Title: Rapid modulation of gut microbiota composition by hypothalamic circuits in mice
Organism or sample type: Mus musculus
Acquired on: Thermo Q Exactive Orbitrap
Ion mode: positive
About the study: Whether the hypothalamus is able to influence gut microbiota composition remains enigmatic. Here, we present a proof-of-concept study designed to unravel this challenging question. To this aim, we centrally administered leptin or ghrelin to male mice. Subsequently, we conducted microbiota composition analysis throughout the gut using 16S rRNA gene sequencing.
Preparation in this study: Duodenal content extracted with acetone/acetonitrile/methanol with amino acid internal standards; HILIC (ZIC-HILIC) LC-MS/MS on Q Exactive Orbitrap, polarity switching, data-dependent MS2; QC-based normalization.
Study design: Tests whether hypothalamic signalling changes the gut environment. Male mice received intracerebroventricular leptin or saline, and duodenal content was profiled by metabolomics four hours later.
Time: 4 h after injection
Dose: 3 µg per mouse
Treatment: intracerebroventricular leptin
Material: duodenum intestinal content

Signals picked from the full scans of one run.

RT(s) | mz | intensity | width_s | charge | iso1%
765 | 198.053 | 7.1e5 | 13 | - | -
765 | 79.029 | 6.8e5 | 330 | - | -
765 | 498.340 | 5.7e5 | 19 | 1 | 24
765 | 242.115 | 5.7e5 | 13 | - | -
765 | 248.124 | 5.3e5 | 13 | - | -
765 | 114.062 | 5.3e5 | 45 | - | -
765 | 122.081 | 4.4e5 | 13 | - | -
765 | 83.058 | 4.1e5 | 52 | - | -
765 | 129.102 | 2.7e5 | 23 | - | -
765 | 249.673 | 2.5e5 | 16 | - | -
765 | 260.027 | 2.0e5 | 13 | - | -
765 | 146.092 | 1.9e5 | 13 | - | -
765 | 758.569 | 9.3e4 | 125 | - | -
765 | 415.291 | 6.3e4 | 22 | - | -
765 | 344.227 | 6.1e4 | 87 | - | -
765 | 116.067 | 5.6e4 | 36 | - | -
765 | 181.133 | 5.6e4 | 84 | - | -
765 | 190.119 | 3.8e4 | 26 | - | -
768 | 74.096 | 1.6e6 | 39 | - | -
768 | 141.113 | 1.0e6 | 22 | - | -
768 | 144.982 | 1.0e6 | 106 | - | -
768 | 234.108 | 8.5e5 | 13 | - | -
768 | 610.356 | 4.7e5 | 16 | 1 | 33
768 | 273.192 | 2.1e5 | 13 | - | -
768 | 470.333 | 1.6e5 | 13 | - | -
768 | 278.134 | 1.6e5 | 16 | - | -
768 | 382.245 | 1.5e5 | 19 | - | -
768 | 132.097 | 1.5e5 | 45 | - | -
768 | 451.266 | 1.1e5 | 16 | - | -
768 | 135.092 | 9.4e4 | 100 | - | -
768 | 130.123 | 8.6e4 | 119 | - | -
768 | 123.099 | 8.4e4 | 36 | - | -
768 | 319.161 | 8.0e4 | 16 | - | -
768 | 444.318 | 7.3e4 | 13 | - | -
768 | 131.120 | 7.2e4 | 93 | - | -
768 | 305.145 | 7.1e4 | 16 | - | -
768 | 458.333 | 6.2e4 | 19 | - | -
768 | 188.139 | 5.9e4 | 84 | - | -
768 | 146.096 | 5.5e4 | 55 | - | -
768 | 300.201 | 5.3e4 | 64 | - | -
768 | 104.053 | 4.3e4 | 29 | - | -
768 | 156.066 | 4.3e4 | 52 | - | -
768 | 396.311 | 4.0e4 | 35 | - | -
768 | 103.955 | 4.0e4 | 29 | - | -
768 | 348.310 | 3.8e4 | 61 | - | -
768 | 242.150 | 3.7e4 | 22 | - | -
771 | 276.119 | 5.6e5 | 13 | - | -
771 | 148.097 | 3.9e5 | 16 | - | -
771 | 113.107 | 1.6e5 | 19 | - | -
771 | 386.185 | 8.8e4 | 19 | - | -
771 | 130.061 | 5.1e4 | 77 | - | -
771 | 99.055 | 4.4e4 | 74 | - | -
771 | 787.602 | 3.3e4 | 26 | - | -
775 | 177.087 | 6.8e5 | 16 | - | -
775 | 331.197 | 2.4e5 | 13 | - | -
775 | 121.084 | 1.8e5 | 45 | - | -
775 | 151.087 | 9.5e4 | 116 | - | -
775 | 149.060 | 6.1e4 | 19 | - | -
775 | 782.568 | 5.8e4 | 93 | - | -
775 | 146.060 | 4.6e4 | 80 | - | -
775 | 175.116 | 4.5e4 | 39 | - | -
775 | 92.110 | 4.2e4 | 22 | - | -
778 | 218.113 | 1.4e6 | 10 | - | -
778 | 207.097 | 1.1e6 | 16 | - | -
778 | 152.071 | 3.1e5 | 39 | - | -
778 | 142.948 | 2.5e5 | 29 | - | -
778 | 262.103 | 8.9e4 | 19 | - | -
778 | 115.073 | 6.1e4 | 39 | - | -
778 | 240.925 | 6.1e4 | 16 | - | -
778 | 335.156 | 5.2e4 | 22 | - | -
778 | 659.387 | 4.5e4 | 22 | - | -
778 | 114.080 | 3.7e4 | 39 | - | -
781 | 169.097 | 1.4e6 | 32 | 1 | 8
781 | 133.061 | 1.2e6 | 16 | - | -
781 | 350.734 | 1.1e6 | 13 | - | -
781 | 358.208 | 8.6e5 | 13 | - | -
781 | 242.115 | 7.7e5 | 13 | - | -
781 | 700.460 | 6.5e5 | 13 | 1 | 38
781 | 517.775 | 2.9e5 | 13 | - | -
781 | 240.095 | 2.7e5 | 13 | - | -
781 | 343.209 | 2.6e5 | 13 | - | -
781 | 457.277 | 1.8e5 | 10 | - | -
781 | 252.144 | 1.4e5 | 16 | - | -
781 | 421.255 | 1.1e5 | 16 | - | -
781 | 114.076 | 8.0e4 | 19 | - | -
781 | 415.193 | 6.5e4 | 26 | - | -
781 | 228.196 | 5.0e4 | 26 | - | -
781 | 132.113 | 4.8e4 | 32 | - | -
784 | 439.266 | 2.0e5 | 26 | - | -
784 | 136.097 | 6.1e4 | 16 | - | -
787 | 235.092 | 1.6e5 | 19 | - | -
791 | 430.302 | 4.3e5 | 13 | - | -
791 | 204.098 | 4.1e5 | 13 | - | -
791 | 266.160 | 1.7e5 | 16 | - | -
791 | 319.125 | 1.4e5 | 13 | - | -
791 | 469.277 | 1.1e5 | 13 | - | -
791 | 141.958 | 5.6e4 | 68 | - | -
791 | 226.012 | 5.2e4 | 35 | - | -
791 | 209.946 | 5.1e4 | 23 | - | -
791 | 174.128 | 3.7e4 | 32 | - | -
794 | 227.125 | 6.0e5 | 55 | 1 | 9
794 | 248.124 | 5.8e5 | 13 | - | -
794 | 368.229 | 1.2e5 | 16 | - | -
794 | 107.967 | 1.1e5 | 26 | - | -
794 | 180.990 | 5.3e4 | 87 | - | -
794 | 186.087 | 4.4e4 | 39 | - | -
794 | 148.993 | 3.7e4 | 19 | - | -
794 | 95.024 | 3.6e4 | 19 | - | -
794 | 137.107 | 3.5e4 | 23 | - | -
797 | 74.096 | 1.6e6 | 16 | - | -
797 | 141.113 | 1.0e6 | 19 | - | -
797 | 190.082 | 7.6e5 | 13 | - | -
797 | 79.990 | 7.1e5 | 29 | - | -
797 | 373.281 | 5.3e5 | 16 | - | -
797 | 375.223 | 2.1e5 | 13 | - | -
797 | 601.334 | 1.2e5 | 16 | - | -
797 | 187.144 | 6.5e4 | 26 | - | -
797 | 138.066 | 5.1e4 | 65 | - | -
797 | 107.060 | 5.0e4 | 71 | - | -
797 | 185.128 | 4.5e4 | 13 | - | -
797 | 282.279 | 4.4e4 | 45 | - | -
797 | 114.077 | 4.2e4 | 23 | - | -
797 | 409.314 | 3.9e4 | 16 | - | -
800 | 306.279 | 5.9e4 | 19 | - | -
800 | 181.988 | 5.1e4 | 61 | - | -
804 | 67.042 | 5.5e5 | 55 | - | -
804 | 221.018 | 1.5e5 | 16 | - | -
804 | 178.123 | 6.9e4 | 42 | - | -
807 | 184.073 | 1.8e6 | 16 | - | -
807 | 296.065 | 1.8e6 | 16 | - | -
807 | 258.122 | 1.8e6 | 22 | - | -
807 | 258.128 | 1.7e6 | 16 | - | -
807 | 258.000 | 1.2e6 | 16 | - | -
807 | 258.218 | 5.0e5 | 13 | - | -
807 | 83.040 | 2.5e5 | 29 | - | -
807 | 166.062 | 2.3e5 | 13 | - | -
807 | 234.108 | 1.9e5 | 26 | - | -
807 | 358.034 | 1.3e5 | 13 | - | -
807 | 579.325 | 8.7e4 | 16 | - | -
807 | 786.599 | 8.5e4 | 180 | - | -
807 | 71.071 | 8.3e4 | 16 | - | -
807 | 156.077 | 8.3e4 | 29 | - | -
807 | 153.102 | 6.2e4 | 256 | - | -
810 | 64.526 | 1.6e6 | 16 | - | -
810 | 104.107 | 1.2e6 | 22 | 1 | 7
810 | 794.297 | 8.0e5 | 13 | - | -
810 | 98.983 | 6.5e5 | 13 | - | -
810 | 108.068 | 4.6e5 | 275 | 1 | 11
810 | 64.777 | 1.9e5 | 13 | - | -
810 | 110.020 | 1.2e5 | 61 | - | -
810 | 115.073 | 8.4e4 | 51 | - | -
810 | 190.144 | 8.3e4 | 96 | - | -
810 | 173.129 | 8.1e4 | 35 | - | -
810 | 92.003 | 7.5e4 | 22 | - | -
810 | 199.036 | 7.2e4 | 13 | - | -
813 | 308.090 | 9.0e5 | 16 | - | -
813 | 83.063 | 7.3e5 | 42 | - | -
813 | 387.296 | 6.3e5 | 16 | - | -
813 | 371.169 | 4.5e5 | 19 | - | -
813 | 131.081 | 3.8e5 | 22 | - | -
813 | 117.066 | 2.8e5 | 22 | - | -
813 | 315.202 | 1.4e5 | 16 | - | -
813 | 195.088 | 7.6e4 | 54 | - | -
813 | 170.081 | 7.0e4 | 365 | - | -
813 | 214.118 | 6.6e4 | 48 | - | -
813 | 86.024 | 5.8e4 | 157 | - | -
816 | 163.071 | 5.2e5 | 16 | - | -
816 | 138.103 | 3.4e5 | 29 | - | -
816 | 515.355 | 2.9e5 | 13 | - | -
820 | 72.081 | 7.4e5 | 13 | 1 | 6
820 | 79.990 | 7.2e5 | 19 | - | -
820 | 387.271 | 4.9e5 | 13 | 1 | 20
820 | 368.229 | 3.5e5 | 13 | - | -
820 | 110.060 | 1.2e5 | 32 | - | -
820 | 264.118 | 9.2e4 | 19 | - | -
820 | 451.266 | 9.1e4 | 19 | - | -
820 | 130.123 | 8.4e4 | 462 | - | -
820 | 256.175 | 4.5e4 | 45 | - | -
820 | 159.076 | 3.8e4 | 29 | - | -
820 | 366.213 | 3.4e4 | 13 | - | -
823 | 132.077 | 1.6e6 | 61 | 1 | 4
823 | 137.046 | 1.5e6 | 10 | - | -
823 | 275.135 | 9.0e5 | 13 | - | -
823 | 456.318 | 2.6e5 | 19 | 1 | 33
823 | 608.088 | 2.4e5 | 13 | - | -
823 | 542.068 | 2.3e5 | 13 | - | -
823 | 625.116 | 1.9e5 | 13 | - | -
823 | 138.058 | 1.9e5 | 19 | - | -
823 | 116.107 | 1.5e5 | 61 | - | -
823 | 182.092 | 9.1e4 | 22 | - | -
823 | 532.318 | 7.6e4 | 13 | - | -
823 | 176.103 | 6.2e4 | 64 | - | -
823 | 204.134 | 4.9e4 | 42 | - | -
826 | 372.224 | 4.5e5 | 19 | 1 | 16
826 | 220.093 | 3.8e5 | 10 | - | -
826 | 345.249 | 1.6e5 | 22 | - | -
826 | 517.334 | 1.4e5 | 19 | - | -
826 | 324.059 | 1.2e5 | 19 | - | -
826 | 92.037 | 5.0e4 | 19 | - | -
826 | 123.092 | 4.7e4 | 247 | - | -
826 | 406.294 | 3.3e4 | 26 | - | -
829 | 123.055 | 1.0e6 | 38 | - | -
829 | 261.119 | 5.8e5 | 16 | - | -
829 | 437.250 | 4.3e5 | 19 | 1 | 24
829 | 283.101 | 2.1e5 | 13 | - | -
829 | 430.302 | 1.5e5 | 19 | - | -
829 | 613.343 | 1.2e5 | 13 | - | -
829 | 291.130 | 6.7e4 | 19 | - | -
832 | 329.193 | 3.3e5 | 13 | - | -
832 | 374.182 | 1.6e5 | 16 | - | -
832 | 204.087 | 1.3e5 | 138 | - | -
832 | 110.058 | 9.7e4 | 61 | - | -
832 | 416.286 | 6.8e4 | 42 | - | -
832 | 419.240 | 5.4e4 | 19 | - | -
832 | 321.140 | 5.2e4 | 16 | - | -
836 | 72.081 | 7.7e5 | 16 | - | -
836 | 234.108 | 7.5e5 | 13 | - | -
836 | 190.082 | 2.5e5 | 13 | - | -
836 | 294.129 | 1.1e5 | 19 | - | -
836 | 560.319 | 9.0e4 | 19 | - | -
836 | 90.052 | 8.0e4 | 29 | - | -
836 | 114.052 | 4.4e4 | 19 | - | -
836 | 139.988 | 3.9e4 | 55 | - | -
836 | 95.024 | 3.7e4 | 32 | - | -
839 | 193.082 | 1.3e6 | 10 | - | -
839 | 245.186 | 7.6e5 | 16 | - | -
839 | 303.145 | 7.3e5 | 13 | - | -
839 | 114.062 | 5.5e5 | 119 | - | -
839 | 387.271 | 3.4e5 | 16 | - | -
839 | 87.044 | 1.7e5 | 26 | - | -
839 | 132.098 | 1.6e5 | 64 | - | -
839 | 92.059 | 1.4e5 | 16 | - | -
839 | 348.070 | 9.6e4 | 58 | - | -
839 | 116.066 | 7.7e4 | 90 | - | -
839 | 77.091 | 6.9e4 | 166 | - | -
839 | 132.142 | 6.1e4 | 83 | - | -
839 | 199.180 | 5.7e4 | 58 | - | -
839 | 131.120 | 5.5e4 | 106 | - | -
839 | 133.099 | 5.4e4 | 35 | - | -
839 | 166.093 | 4.8e4 | 22 | - | -
839 | 501.339 | 4.0e4 | 22 | - | -
839 | 87.100 | 3.6e4 | 35 | - | -
839 | 166.097 | 3.4e4 | 22 | - | -
842 | 146.081 | 8.4e5 | 90 | 1 | 6
842 | 156.072 | 8.2e5 | 26 | - | -
842 | 121.065 | 5.6e5 | 26 | - | -
842 | 425.250 | 4.4e5 | 13 | - | -
842 | 340.198 | 3.1e5 | 16 | - | -
842 | 142.026 | 1.4e5 | 80 | - | -
842 | 155.081 | 9.1e4 | 179 | - | -
842 | 117.068 | 4.9e4 | 16 | - | -
842 | 172.097 | 4.3e4 | 64 | - | -
842 | 373.314 | 3.3e4 | 22 | - | -
845 | 359.265 | 6.1e5 | 32 | 1 | 17
845 | 203.139 | 3.7e5 | 22 | - | -
845 | 148.097 | 2.9e5 | 22 | - | -
845 | 334.662 | 2.8e5 | 16 | - | -
845 | 152.065 | 2.1e5 | 102 | - | -
845 | 121.084 | 1.9e5 | 26 | - | -
845 | 229.155 | 1.6e5 | 19 | - | -
845 | 215.139 | 1.6e5 | 26 | - | -
845 | 180.102 | 1.3e5 | 45 | - | -
845 | 201.123 | 9.5e4 | 90 | - | -
845 | 190.107 | 9.1e4 | 22 | - | -
845 | 103.054 | 7.7e4 | 35 | - | -
845 | 222.149 | 7.2e4 | 74 | - | -
845 | 206.117 | 7.1e4 | 35 | - | -
845 | 136.043 | 6.9e4 | 51 | - | -
845 | 114.128 | 6.1e4 | 32 | - | -
845 | 423.235 | 5.6e4 | 35 | - | -
845 | 127.050 | 5.1e4 | 45 | - | -
845 | 538.297 | 4.8e4 | 13 | - | -
845 | 126.128 | 3.2e4 | 35 | - | -
848 | 391.237 | 1.6e5 | 29 | - | -
848 | 460.313 | 1.5e5 | 16 | - | -
848 | 534.303 | 1.2e5 | 16 | - | -
848 | 462.274 | 5.8e4 | 22 | - | -
848 | 103.955 | 3.8e4 | 39 | - | -
852 | 220.093 | 3.7e5 | 13 | - | -
852 | 456.293 | 2.1e5 | 16 | - | -
852 | 116.107 | 1.5e5 | 96 | - | -
852 | 110.060 | 1.4e5 | 61 | - | -
852 | 417.245 | 1.1e5 | 19 | - | -
852 | 140.071 | 7.9e4 | 237 | - | -
852 | 446.297 | 5.0e4 | 19 | - | -
852 | 122.068 | 4.9e4 | 38 | - | -
852 | 158.081 | 4.6e4 | 48 | - | -
852 | 404.192 | 4.5e4 | 16 | - | -
852 | 158.068 | 3.5e4 | 32 | - | -
852 | 188.070 | 3.4e4 | 32 | - | -
855 | 231.170 | 1.9e5 | 19 | - | -
855 | 614.387 | 1.5e5 | 13 | - | -
855 | 181.988 | 1.3e5 | 55 | - | -
855 | 142.948 | 1.0e5 | 48 | - | -
855 | 377.324 | 6.9e4 | 224 | - | -
855 | 135.092 | 6.8e4 | 144 | - | -
855 | 160.133 | 5.8e4 | 253 | - | -
855 | 181.133 | 5.2e4 | 150 | - | -
855 | 442.277 | 5.1e4 | 19 | - | -
855 | 228.196 | 5.1e4 | 48 | - | -
855 | 170.117 | 3.8e4 | 45 | - | -
858 | 123.055 | 1.0e6 | 35 | - | -
858 | 227.125 | 9.3e5 | 58 | - | -
858 | 141.113 | 8.9e5 | 138 | - | -
858 | 301.187 | 7.1e5 | 13 | - | -
858 | 370.208 | 2.2e5 | 19 | 1 | 18
858 | 153.066 | 9.6e4 | 176 | - | -
858 | 486.303 | 9.4e4 | 19 | - | -
858 | 138.995 | 7.7e4 | 84 | - | -
858 | 141.958 | 7.5e4 | 55 | - | -
858 | 158.964 | 6.6e4 | 45 | - | -
858 | 467.261 | 5.9e4 | 19 | - | -
858 | 80.948 | 4.8e4 | 39 | - | -
858 | 100.039 | 4.5e4 | 122 | - | -
858 | 502.497 | 4.4e4 | 189 | - | -
858 | 166.097 | 4.1e4 | 77 | - | -
858 | 532.269 | 4.1e4 | 16 | - | -
858 | 300.289 | 4.1e4 | 52 | - | -
858 | 662.570 | 3.4e4 | 23 | - | -
861 | 342.156 | 7.4e5 | 13 | - | -
861 | 373.255 | 3.7e5 | 13 | - | -
861 | 107.967 | 2.4e5 | 45 | - | -
861 | 533.329 | 1.8e5 | 16 | - | -
861 | 132.107 | 1.2e5 | 35 | - | -
861 | 90.977 | 1.0e5 | 51 | - | -
861 | 331.233 | 9.6e4 | 26 | - | -
861 | 118.091 | 6.2e4 | 29 | - | -
861 | 199.975 | 4.9e4 | 42 | - | -
861 | 115.050 | 4.6e4 | 263 | - | -
861 | 167.118 | 4.4e4 | 51 | - | -
861 | 132.061 | 4.3e4 | 48 | - | -
861 | 120.090 | 4.1e4 | 48 | - | -
861 | 189.102 | 3.5e4 | 26 | - | -
864 | 269.160 | 1.1e6 | 13 | - | -
864 | 340.197 | 5.9e5 | 13 | - | -
864 | 136.048 | 5.2e5 | 58 | - | -
864 | 379.205 | 2.2e5 | 13 | - | -
864 | 90.058 | 1.2e5 | 19 | - | -
864 | 209.946 | 9.0e4 | 45 | - | -
864 | 148.993 | 8.2e4 | 45 | - | -
864 | 274.212 | 8.0e4 | 23 | - | -
864 | 123.100 | 7.2e4 | 77 | - | -
864 | 90.078 | 6.3e4 | 42 | - | -
864 | 114.076 | 6.1e4 | 45 | - | -
864 | 154.990 | 3.3e4 | 45 | - | -
868 | 388.254 | 2.0e5 | 23 | - | -
868 | 128.082 | 1.6e5 | 404 | - | -
868 | 173.078 | 1.5e5 | 61 | - | -
868 | 607.229 | 1.1e5 | 13 | - | -
868 | 154.097 | 8.2e4 | 51 | - | -
868 | 228.128 | 7.2e4 | 144 | - | -
868 | 441.245 | 6.9e4 | 26 | - | -
868 | 475.776 | 5.8e4 | 19 | - | -
868 | 149.071 | 5.4e4 | 253 | - | -
868 | 156.065 | 4.9e4 | 58 | - | -
868 | 427.229 | 4.6e4 | 13 | - | -
868 | 97.063 | 4.2e4 | 64 | - | -
868 | 214.119 | 3.7e4 | 58 | - | -
868 | 142.050 | 3.7e4 | 36 | - | -
868 | 396.310 | 3.4e4 | 16 | - | -
871 | 326.182 | 1.6e5 | 23 | - | -
874 | 184.064 | 1.2e6 | 13 | - | -
874 | 185.092 | 4.4e4 | 99 | - | -
874 | 212.103 | 4.1e4 | 48 | - | -
874 | 138.043 | 3.3e4 | 16 | - | -
877 | 389.121 | 1.2e6 | 22 | 1 | 10
877 | 297.132 | 1.0e6 | 19 | 1 | 10
877 | 115.063 | 9.0e5 | 333 | - | -
877 | 185.071 | 7.6e5 | 16 | - | -
877 | 125.000 | 6.8e5 | 19 | - | -
877 | 222.029 | 6.7e5 | 19 | - | -
877 | 114.070 | 6.1e5 | 276 | - | -
877 | 114.063 | 5.6e5 | 112 | - | -
877 | 67.042 | 5.2e5 | 176 | - | -
877 | 572.187 | 3.0e5 | 13 | - | -
877 | 98.984 | 2.7e5 | 16 | - | -
877 | 160.076 | 2.6e5 | 55 | - | -
877 | 83.080 | 2.5e5 | 64 | - | -
877 | 114.099 | 2.3e5 | 74 | - | -
877 | 469.663 | 2.3e5 | 13 | - | -
877 | 561.196 | 1.9e5 | 10 | - | -
877 | 166.026 | 1.9e5 | 19 | - | -
877 | 302.566 | 1.4e5 | 19 | - | -
877 | 297.588 | 1.3e5 | 22 | - | -
877 | 91.783 | 1.2e5 | 13 | - | -
877 | 74.071 | 1.2e5 | 45 | - | -
877 | 485.631 | 9.6e4 | 13 | - | -
877 | 441.175 | 8.9e4 | 22 | - | -
877 | 770.846 | 8.5e4 | 13 | - | -
877 | 224.027 | 8.0e4 | 13 | - | -
877 | 112.076 | 7.3e4 | 128 | - | -
877 | 388.305 | 5.5e4 | 74 | - | -
877 | 199.108 | 5.1e4 | 166 | - | -
877 | 218.150 | 5.1e4 | 61 | - | -
877 | 92.037 | 4.9e4 | 192 | - | -
877 | 172.133 | 4.8e4 | 122 | - | -
877 | 172.153 | 3.9e4 | 58 | - | -
881 | 114.070 | 3.9e5 | 135 | - | -
881 | 184.005 | 3.9e5 | 19 | - | -
881 | 86.071 | 3.2e5 | 215 | - | -
